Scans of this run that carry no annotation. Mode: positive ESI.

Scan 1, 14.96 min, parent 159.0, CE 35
peak_mz:147.3, height:4
peak_mz:146.7, height:3
peak_mz:141.0, height:4
peak_mz:138.0, height:5
peak_mz:131.0, height:4
peak_mz:129.0, height:9
peak_mz:118.0, height:13
peak_mz:117.0, height:8
peak_mz:115.0, height:19
peak_mz:113.0, height:4
peak_mz:107.0, height:5
peak_mz:96.9, height:100
peak_mz:91.0, height:24

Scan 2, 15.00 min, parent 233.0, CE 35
peak_mz:218.0, height:13
peak_mz:215.0, height:5
peak_mz:209.9, height:33
peak_mz:194.9, height:5
peak_mz:191.9, height:100
peak_mz:187.1, height:3
peak_mz:176.9, height:4
peak_mz:174.2, height:7
peak_mz:153.0, height:8

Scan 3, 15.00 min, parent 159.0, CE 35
peak_mz:146.9, height:4
peak_mz:138.0, height:4
peak_mz:131.0, height:6
peak_mz:129.0, height:8
peak_mz:118.0, height:14
peak_mz:116.9, height:10
peak_mz:114.9, height:19
peak_mz:114.1, height:4
peak_mz:112.9, height:5
peak_mz:107.0, height:7
peak_mz:96.9, height:100
peak_mz:91.0, height:21

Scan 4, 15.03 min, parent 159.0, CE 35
peak_mz:146.5, height:7
peak_mz:141.1, height:5
peak_mz:137.7, height:5
peak_mz:128.9, height:4
peak_mz:117.9, height:6
peak_mz:116.9, height:100
peak_mz:116.1, height:5
peak_mz:115.0, height:8
peak_mz:114.1, height:3
peak_mz:106.9, height:54
peak_mz:97.0, height:40
peak_mz:90.9, height:11

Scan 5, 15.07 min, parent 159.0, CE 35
peak_mz:146.4, height:6
peak_mz:141.1, height:5
peak_mz:137.6, height:7
peak_mz:129.0, height:3
peak_mz:117.9, height:6
peak_mz:116.9, height:100
peak_mz:116.1, height:3
peak_mz:115.1, height:7
peak_mz:106.9, height:53
peak_mz:97.0, height:36
peak_mz:91.0, height:11

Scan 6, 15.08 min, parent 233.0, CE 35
peak_mz:218.1, height:15
peak_mz:215.0, height:6
peak_mz:209.9, height:29
peak_mz:195.0, height:5
peak_mz:191.9, height:100
peak_mz:187.0, height:4
peak_mz:174.2, height:9
peak_mz:153.0, height:7

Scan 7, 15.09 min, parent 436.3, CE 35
peak_mz:418.8, height:3
peak_mz:392.1, height:100
peak_mz:391.1, height:19
peak_mz:280.2, height:3

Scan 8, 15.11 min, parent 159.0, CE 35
peak_mz:146.5, height:9
peak_mz:141.1, height:5
peak_mz:138.3, height:3
peak_mz:137.5, height:7
peak_mz:128.9, height:4
peak_mz:118.0, height:5
peak_mz:116.9, height:100
peak_mz:116.1, height:5
peak_mz:115.0, height:8
peak_mz:114.0, height:4
peak_mz:107.0, height:56
peak_mz:96.9, height:40
peak_mz:91.0, height:9

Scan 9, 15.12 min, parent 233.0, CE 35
peak_mz:218.0, height:14
peak_mz:215.0, height:9
peak_mz:209.9, height:29
peak_mz:195.0, height:6
peak_mz:191.9, height:100
peak_mz:187.0, height:4
peak_mz:176.9, height:4
peak_mz:174.3, height:9
peak_mz:153.1, height:7

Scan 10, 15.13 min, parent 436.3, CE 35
peak_mz:419.2, height:5
peak_mz:392.2, height:100
peak_mz:391.2, height:23

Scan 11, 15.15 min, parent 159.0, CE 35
peak_mz:146.3, height:7
peak_mz:141.0, height:4
peak_mz:138.5, height:4
peak_mz:137.5, height:6
peak_mz:129.0, height:3
peak_mz:117.9, height:4
peak_mz:116.9, height:100
peak_mz:116.0, height:4
peak_mz:114.9, height:7
peak_mz:114.1, height:3
peak_mz:107.0, height:54
peak_mz:96.9, height:34
peak_mz:91.0, height:10

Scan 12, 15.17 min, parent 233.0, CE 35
peak_mz:218.1, height:13
peak_mz:215.2, height:7
peak_mz:209.9, height:32
peak_mz:194.9, height:6
peak_mz:191.9, height:100
peak_mz:187.1, height:6
peak_mz:177.0, height:4
peak_mz:175.3, height:4
peak_mz:174.1, height:13
peak_mz:153.1, height:7

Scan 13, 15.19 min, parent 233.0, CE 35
peak_mz:218.0, height:18
peak_mz:215.2, height:12
peak_mz:210.9, height:8
peak_mz:209.9, height:29
peak_mz:209.1, height:8
peak_mz:195.0, height:9
peak_mz:193.0, height:24
peak_mz:191.9, height:100
peak_mz:191.2, height:29
peak_mz:186.9, height:10
peak_mz:177.1, height:7
peak_mz:174.2, height:13
peak_mz:171.2, height:13
peak_mz:153.1, height:9

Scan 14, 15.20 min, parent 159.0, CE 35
peak_mz:140.9, height:5
peak_mz:138.1, height:7
peak_mz:131.1, height:4
peak_mz:128.9, height:11
peak_mz:118.0, height:14
peak_mz:116.9, height:11
peak_mz:114.9, height:18
peak_mz:113.0, height:6
peak_mz:106.9, height:6
peak_mz:96.9, height:100
peak_mz:90.9, height:22

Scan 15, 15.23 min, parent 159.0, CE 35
peak_mz:147.4, height:3
peak_mz:146.5, height:7
peak_mz:141.0, height:4
peak_mz:137.6, height:9
peak_mz:129.0, height:4
peak_mz:118.0, height:6
peak_mz:116.9, height:100
peak_mz:115.0, height:8
peak_mz:114.1, height:4
peak_mz:106.9, height:54
peak_mz:97.0, height:38
peak_mz:90.9, height:10

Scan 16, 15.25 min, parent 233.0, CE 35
peak_mz:218.1, height:13
peak_mz:215.1, height:7
peak_mz:209.9, height:29
peak_mz:195.0, height:6
peak_mz:191.9, height:100
peak_mz:187.0, height:4
peak_mz:177.0, height:6
peak_mz:174.2, height:10
peak_mz:153.1, height:7

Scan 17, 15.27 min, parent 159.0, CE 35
peak_mz:146.5, height:8
peak_mz:141.1, height:4
peak_mz:137.6, height:8
peak_mz:128.9, height:4
peak_mz:118.0, height:5
peak_mz:116.9, height:100
peak_mz:114.9, height:8
peak_mz:114.0, height:3
peak_mz:107.0, height:53
peak_mz:96.9, height:38
peak_mz:91.0, height:10

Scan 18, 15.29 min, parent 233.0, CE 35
peak_mz:218.1, height:13
peak_mz:215.1, height:9
peak_mz:210.0, height:25
peak_mz:209.4, height:4
peak_mz:195.0, height:5
peak_mz:191.9, height:100
peak_mz:190.9, height:4
peak_mz:187.1, height:4
peak_mz:177.0, height:5
peak_mz:175.2, height:3
peak_mz:174.1, height:12
peak_mz:171.2, height:3
peak_mz:153.0, height:10

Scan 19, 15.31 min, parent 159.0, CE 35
peak_mz:146.5, height:8
peak_mz:141.1, height:5
peak_mz:137.7, height:7
peak_mz:128.9, height:4
peak_mz:117.9, height:6
peak_mz:116.9, height:100
peak_mz:116.3, height:7
peak_mz:115.0, height:8
peak_mz:114.1, height:3
peak_mz:106.9, height:60
peak_mz:96.9, height:43
peak_mz:90.9, height:12

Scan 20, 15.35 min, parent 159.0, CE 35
peak_mz:146.5, height:7
peak_mz:141.1, height:4
peak_mz:137.6, height:8
peak_mz:118.0, height:5
peak_mz:117.0, height:100
peak_mz:116.1, height:6
peak_mz:115.0, height:9
peak_mz:107.0, height:50
peak_mz:96.9, height:38
peak_mz:90.9, height:9

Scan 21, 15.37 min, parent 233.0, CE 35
peak_mz:218.0, height:14
peak_mz:215.0, height:9
peak_mz:209.9, height:30
peak_mz:194.9, height:8
peak_mz:191.9, height:100
peak_mz:187.1, height:4
peak_mz:177.1, height:4
peak_mz:175.3, height:3
peak_mz:174.2, height:11
peak_mz:171.2, height:4
peak_mz:153.0, height:9

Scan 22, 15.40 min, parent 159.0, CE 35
peak_mz:147.0, height:6
peak_mz:141.1, height:4
peak_mz:137.9, height:4
peak_mz:129.0, height:9
peak_mz:117.9, height:12
peak_mz:117.0, height:8
peak_mz:115.0, height:19
peak_mz:114.1, height:3
peak_mz:113.0, height:4
peak_mz:107.0, height:4
peak_mz:96.9, height:100
peak_mz:90.9, height:15

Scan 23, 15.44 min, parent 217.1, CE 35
peak_mz:200.2, height:23
peak_mz:199.2, height:100
peak_mz:189.0, height:48
peak_mz:176.1, height:21
peak_mz:175.3, height:32
peak_mz:174.6, height:19
peak_mz:173.2, height:16
peak_mz:171.1, height:54
peak_mz:155.4, height:15
peak_mz:147.1, height:24
peak_mz:130.0, height:14
peak_mz:105.1, height:62
peak_mz:89.0, height:48
peak_mz:71.0, height:19

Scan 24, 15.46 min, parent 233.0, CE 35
peak_mz:217.9, height:16
peak_mz:215.2, height:7
peak_mz:209.9, height:29
peak_mz:195.0, height:6
peak_mz:191.9, height:100
peak_mz:187.1, height:5
peak_mz:176.9, height:5
peak_mz:175.3, height:3
peak_mz:174.2, height:10
peak_mz:171.2, height:3
peak_mz:153.0, height:8

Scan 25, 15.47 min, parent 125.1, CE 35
peak_mz:84.9, height:100

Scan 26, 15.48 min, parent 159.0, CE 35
peak_mz:146.8, height:7
peak_mz:141.1, height:4
peak_mz:137.9, height:5
peak_mz:131.1, height:5
peak_mz:128.9, height:11
peak_mz:117.9, height:12
peak_mz:117.0, height:10
peak_mz:115.0, height:21
peak_mz:112.9, height:6
peak_mz:107.0, height:6
peak_mz:96.9, height:100
peak_mz:91.0, height:25
peak_mz:72.0, height:3

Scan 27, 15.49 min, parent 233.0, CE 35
peak_mz:218.0, height:14
peak_mz:215.1, height:9
peak_mz:209.9, height:29
peak_mz:195.0, height:6
peak_mz:192.0, height:100
peak_mz:187.1, height:5
peak_mz:176.9, height:4
peak_mz:174.2, height:11
peak_mz:153.1, height:8

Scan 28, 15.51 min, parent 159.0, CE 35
peak_mz:147.3, height:4
peak_mz:146.4, height:6
peak_mz:141.0, height:5
peak_mz:137.6, height:7
peak_mz:128.9, height:3
peak_mz:117.9, height:6
peak_mz:116.9, height:100
peak_mz:115.1, height:8
peak_mz:114.0, height:3
peak_mz:106.9, height:51
peak_mz:96.9, height:34
peak_mz:90.9, height:9

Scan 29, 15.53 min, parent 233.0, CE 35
peak_mz:218.0, height:14
peak_mz:215.1, height:9
peak_mz:209.9, height:30
peak_mz:194.9, height:5
peak_mz:191.9, height:100
peak_mz:187.0, height:4
peak_mz:177.0, height:5
peak_mz:174.2, height:10
peak_mz:153.0, height:8

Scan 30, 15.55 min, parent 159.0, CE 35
peak_mz:146.4, height:6
peak_mz:141.0, height:4
peak_mz:137.5, height:8
peak_mz:129.0, height:4
peak_mz:118.0, height:5
peak_mz:116.9, height:100
peak_mz:115.1, height:7
peak_mz:114.0, height:3
peak_mz:107.0, height:52
peak_mz:96.9, height:37
peak_mz:91.0, height:9

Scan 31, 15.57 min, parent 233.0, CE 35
peak_mz:218.0, height:14
peak_mz:215.1, height:8
peak_mz:209.9, height:29
peak_mz:195.0, height:7
peak_mz:191.9, height:100
peak_mz:187.0, height:5
peak_mz:177.0, height:5
peak_mz:174.1, height:11
peak_mz:153.0, height:9

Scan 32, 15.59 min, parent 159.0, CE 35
peak_mz:146.4, height:5
peak_mz:141.1, height:4
peak_mz:138.3, height:4
peak_mz:137.5, height:6
peak_mz:129.1, height:3
peak_mz:118.0, height:5
peak_mz:116.9, height:100
peak_mz:115.9, height:3
peak_mz:114.9, height:7
peak_mz:114.1, height:4
peak_mz:107.0, height:56
peak_mz:97.0, height:36
peak_mz:91.0, height:9

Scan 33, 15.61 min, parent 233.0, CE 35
peak_mz:217.9, height:16
peak_mz:215.2, height:7
peak_mz:209.9, height:32
peak_mz:195.0, height:6
peak_mz:191.9, height:100
peak_mz:187.2, height:4
peak_mz:177.1, height:4
peak_mz:174.2, height:11
peak_mz:153.1, height:8

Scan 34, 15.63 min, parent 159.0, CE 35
peak_mz:147.4, height:4
peak_mz:146.4, height:7
peak_mz:141.0, height:5
peak_mz:137.6, height:11
peak_mz:129.0, height:4
peak_mz:117.9, height:6
peak_mz:116.9, height:100
peak_mz:115.0, height:7
peak_mz:114.1, height:4
peak_mz:106.9, height:58
peak_mz:96.9, height:42
peak_mz:90.9, height:9

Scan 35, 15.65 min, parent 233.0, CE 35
peak_mz:218.0, height:16
peak_mz:215.0, height:9
peak_mz:209.8, height:30
peak_mz:195.0, height:7
peak_mz:191.9, height:100
peak_mz:187.0, height:4
peak_mz:177.0, height:5
peak_mz:175.3, height:4
peak_mz:174.2, height:11
peak_mz:153.1, height:7

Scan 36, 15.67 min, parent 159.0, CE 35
peak_mz:146.9, height:5
peak_mz:140.9, height:4
peak_mz:137.8, height:4
peak_mz:131.1, height:3
peak_mz:128.9, height:7
peak_mz:117.9, height:10
peak_mz:116.9, height:10
peak_mz:115.1, height:19
peak_mz:114.3, height:4
peak_mz:113.0, height:5
peak_mz:107.0, height:8
peak_mz:96.9, height:100
peak_mz:90.9, height:17

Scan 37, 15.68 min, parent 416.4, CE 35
peak_mz:399.1, height:12
peak_mz:397.7, height:18
peak_mz:392.9, height:9
peak_mz:387.8, height:19
peak_mz:371.2, height:100
peak_mz:370.0, height:23
peak_mz:355.7, height:6
peak_mz:353.1, height:9
peak_mz:345.5, height:4
peak_mz:332.1, height:4
peak_mz:331.4, height:4
peak_mz:330.0, height:8
peak_mz:299.8, height:4
peak_mz:259.3, height:9

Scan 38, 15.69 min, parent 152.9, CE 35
peak_mz:135.0, height:100
peak_mz:134.2, height:10
peak_mz:132.0, height:8
peak_mz:129.9, height:8
peak_mz:126.0, height:12
peak_mz:125.0, height:28
peak_mz:124.1, height:6
peak_mz:112.1, height:73
peak_mz:111.1, height:42
peak_mz:109.1, height:26
peak_mz:107.1, height:21
peak_mz:95.0, height:44
peak_mz:93.1, height:16
peak_mz:80.9, height:6

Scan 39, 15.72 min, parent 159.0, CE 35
peak_mz:141.1, height:4
peak_mz:138.3, height:6
peak_mz:131.0, height:4
peak_mz:129.0, height:9
peak_mz:118.0, height:13
peak_mz:117.0, height:10
peak_mz:114.9, height:21
peak_mz:114.0, height:3
peak_mz:113.0, height:4
peak_mz:106.9, height:6
peak_mz:96.9, height:100
peak_mz:91.0, height:21
peak_mz:76.9, height:4

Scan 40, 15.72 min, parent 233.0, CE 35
peak_mz:218.1, height:13
peak_mz:215.2, height:7
peak_mz:214.6, height:4
peak_mz:209.9, height:31
peak_mz:195.1, height:6
peak_mz:191.9, height:100
peak_mz:187.1, height:4
peak_mz:177.1, height:4
peak_mz:174.2, height:9
peak_mz:153.0, height:11

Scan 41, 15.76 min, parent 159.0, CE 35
peak_mz:146.8, height:3
peak_mz:141.1, height:5
peak_mz:131.1, height:4
peak_mz:129.1, height:7
peak_mz:118.0, height:14
peak_mz:116.9, height:9
peak_mz:114.9, height:22
peak_mz:112.9, height:6
peak_mz:107.0, height:7
peak_mz:96.9, height:100
peak_mz:90.9, height:22

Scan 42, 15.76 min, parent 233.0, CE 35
peak_mz:218.1, height:15
peak_mz:215.2, height:9
peak_mz:209.9, height:30
peak_mz:195.0, height:5
peak_mz:191.9, height:100
peak_mz:187.0, height:4
peak_mz:177.0, height:4
peak_mz:175.2, height:4
peak_mz:174.2, height:10
peak_mz:153.0, height:8

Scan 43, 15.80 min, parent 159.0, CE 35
peak_mz:146.9, height:3
peak_mz:141.2, height:3
peak_mz:138.0, height:4
peak_mz:131.1, height:5
peak_mz:128.9, height:9
peak_mz:118.0, height:14
peak_mz:117.0, height:7
peak_mz:114.9, height:18
peak_mz:114.1, height:4
peak_mz:112.9, height:5
peak_mz:107.0, height:6
peak_mz:96.9, height:100
peak_mz:90.9, height:25

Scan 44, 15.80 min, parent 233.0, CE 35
peak_mz:218.1, height:15
peak_mz:215.2, height:9
peak_mz:209.9, height:26
peak_mz:195.0, height:5
peak_mz:192.0, height:100
peak_mz:187.0, height:5
peak_mz:176.9, height:4
peak_mz:174.2, height:11
peak_mz:153.1, height:8

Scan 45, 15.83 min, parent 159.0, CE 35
peak_mz:146.6, height:7
peak_mz:141.0, height:3
peak_mz:138.3, height:5
peak_mz:137.4, height:6
peak_mz:128.8, height:4
peak_mz:117.9, height:5
peak_mz:116.9, height:100
peak_mz:115.0, height:8
peak_mz:114.0, height:3
peak_mz:107.0, height:54
peak_mz:96.9, height:36
peak_mz:91.0, height:8

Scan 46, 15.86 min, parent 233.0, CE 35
peak_mz:218.1, height:15
peak_mz:215.1, height:8
peak_mz:209.8, height:29
peak_mz:194.9, height:6
peak_mz:191.8, height:100
peak_mz:187.0, height:3
peak_mz:177.1, height:5
peak_mz:174.2, height:14
peak_mz:153.0, height:7

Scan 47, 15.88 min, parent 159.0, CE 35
peak_mz:146.9, height:3
peak_mz:141.0, height:3
peak_mz:138.1, height:5
peak_mz:131.1, height:3
peak_mz:128.9, height:11
peak_mz:117.9, height:12
peak_mz:116.9, height:9
peak_mz:114.9, height:19
peak_mz:114.1, height:4
peak_mz:112.9, height:5
peak_mz:107.0, height:7
peak_mz:100.9, height:3
peak_mz:96.9, height:100
peak_mz:90.9, height:18

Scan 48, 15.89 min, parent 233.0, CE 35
peak_mz:218.0, height:13
peak_mz:215.2, height:8
peak_mz:209.9, height:28
peak_mz:195.0, height:7
peak_mz:191.9, height:100
peak_mz:187.1, height:5
peak_mz:177.0, height:4
peak_mz:174.2, height:10
peak_mz:153.1, height:7

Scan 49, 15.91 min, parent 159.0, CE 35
peak_mz:146.6, height:9
peak_mz:141.0, height:4
peak_mz:138.2, height:3
peak_mz:137.4, height:6
peak_mz:128.9, height:4
peak_mz:118.0, height:5
peak_mz:116.9, height:100
peak_mz:114.9, height:9
peak_mz:114.0, height:3
peak_mz:106.9, height:49
peak_mz:97.0, height:38
peak_mz:91.0, height:8

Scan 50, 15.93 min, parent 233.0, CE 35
peak_mz:218.0, height:21
peak_mz:215.2, height:7
peak_mz:210.0, height:33
peak_mz:195.0, height:6
peak_mz:192.0, height:100
peak_mz:187.1, height:3
peak_mz:177.0, height:6
peak_mz:174.1, height:10
peak_mz:153.0, height:7

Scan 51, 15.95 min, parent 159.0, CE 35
peak_mz:146.5, height:10
peak_mz:141.1, height:4
peak_mz:137.6, height:8
peak_mz:117.9, height:5
peak_mz:117.0, height:100
peak_mz:116.0, height:4
peak_mz:115.0, height:7
peak_mz:114.0, height:3
peak_mz:107.0, height:52
peak_mz:96.9, height:38
peak_mz:90.9, height:9

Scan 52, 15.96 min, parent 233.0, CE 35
peak_mz:217.9, height:16
peak_mz:215.1, height:9
peak_mz:209.9, height:28
peak_mz:195.0, height:6
peak_mz:191.8, height:100
peak_mz:187.1, height:5
peak_mz:177.1, height:5
peak_mz:175.2, height:5
peak_mz:174.3, height:12
peak_mz:171.1, height:3
peak_mz:153.0, height:7

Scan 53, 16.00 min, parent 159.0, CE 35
peak_mz:147.1, height:5
peak_mz:141.0, height:3
peak_mz:137.9, height:4
peak_mz:131.1, height:5
peak_mz:128.9, height:10
peak_mz:118.0, height:13
peak_mz:116.9, height:8
peak_mz:115.1, height:19
peak_mz:114.2, height:3
peak_mz:112.9, height:6
peak_mz:107.0, height:5
peak_mz:96.9, height:100
peak_mz:90.9, height:22

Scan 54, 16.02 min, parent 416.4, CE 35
peak_mz:406.9, height:14
peak_mz:399.3, height:9
peak_mz:398.6, height:8
peak_mz:397.7, height:12
peak_mz:387.9, height:11
peak_mz:381.2, height:7
peak_mz:379.8, height:6
peak_mz:375.1, height:15
peak_mz:371.0, height:100
peak_mz:370.0, height:20
peak_mz:362.7, height:7
peak_mz:348.0, height:6
peak_mz:287.4, height:5
peak_mz:221.3, height:6

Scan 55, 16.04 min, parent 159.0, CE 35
peak_mz:146.8, height:4
peak_mz:141.1, height:4
peak_mz:137.9, height:4
peak_mz:131.1, height:3
peak_mz:129.0, height:7
peak_mz:118.0, height:15
peak_mz:116.9, height:10
peak_mz:115.0, height:21
peak_mz:112.9, height:4
peak_mz:107.0, height:7
peak_mz:96.9, height:100
peak_mz:91.0, height:20

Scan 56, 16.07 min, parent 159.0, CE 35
peak_mz:146.3, height:6
peak_mz:141.1, height:3
peak_mz:138.3, height:4
peak_mz:137.4, height:7
peak_mz:117.9, height:7
peak_mz:116.9, height:100
peak_mz:116.1, height:5
peak_mz:115.0, height:7
peak_mz:114.0, height:3
peak_mz:106.9, height:58
peak_mz:96.9, height:38
peak_mz:91.0, height:11

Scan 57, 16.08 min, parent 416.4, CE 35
peak_mz:399.2, height:8
peak_mz:397.9, height:13
peak_mz:393.0, height:10
peak_mz:387.7, height:4
peak_mz:374.9, height:8
peak_mz:371.2, height:100
peak_mz:370.6, height:5
peak_mz:369.9, height:8
peak_mz:362.0, height:4
peak_mz:357.1, height:9
peak_mz:331.1, height:5
peak_mz:283.1, height:5
peak_mz:253.3, height:4
peak_mz:226.9, height:4

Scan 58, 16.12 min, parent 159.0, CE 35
peak_mz:147.4, height:3
peak_mz:141.0, height:5
peak_mz:137.9, height:4
peak_mz:131.1, height:4
peak_mz:129.0, height:10
peak_mz:118.0, height:13
peak_mz:117.0, height:9
peak_mz:115.0, height:20
peak_mz:114.1, height:4
peak_mz:113.0, height:5
peak_mz:107.0, height:6
peak_mz:96.9, height:100
peak_mz:90.9, height:19
peak_mz:76.9, height:3

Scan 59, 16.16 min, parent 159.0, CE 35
peak_mz:146.9, height:5
peak_mz:141.0, height:3
peak_mz:131.0, height:5
peak_mz:129.0, height:8
peak_mz:118.0, height:13
peak_mz:116.9, height:8
peak_mz:115.0, height:23
peak_mz:114.1, height:4
peak_mz:113.0, height:6
peak_mz:107.0, height:6
peak_mz:96.9, height:100
peak_mz:91.0, height:23
peak_mz:77.0, height:3

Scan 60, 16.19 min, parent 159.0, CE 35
peak_mz:147.3, height:4
peak_mz:146.3, height:7
peak_mz:141.0, height:4
peak_mz:137.6, height:7
peak_mz:129.0, height:3
peak_mz:118.0, height:6
peak_mz:116.9, height:100
peak_mz:116.2, height:5
peak_mz:115.0, height:7
peak_mz:114.1, height:3
peak_mz:107.0, height:54
peak_mz:96.9, height:35
peak_mz:91.0, height:9

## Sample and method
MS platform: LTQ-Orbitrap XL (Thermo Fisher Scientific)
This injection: blank or medium control
Dataset: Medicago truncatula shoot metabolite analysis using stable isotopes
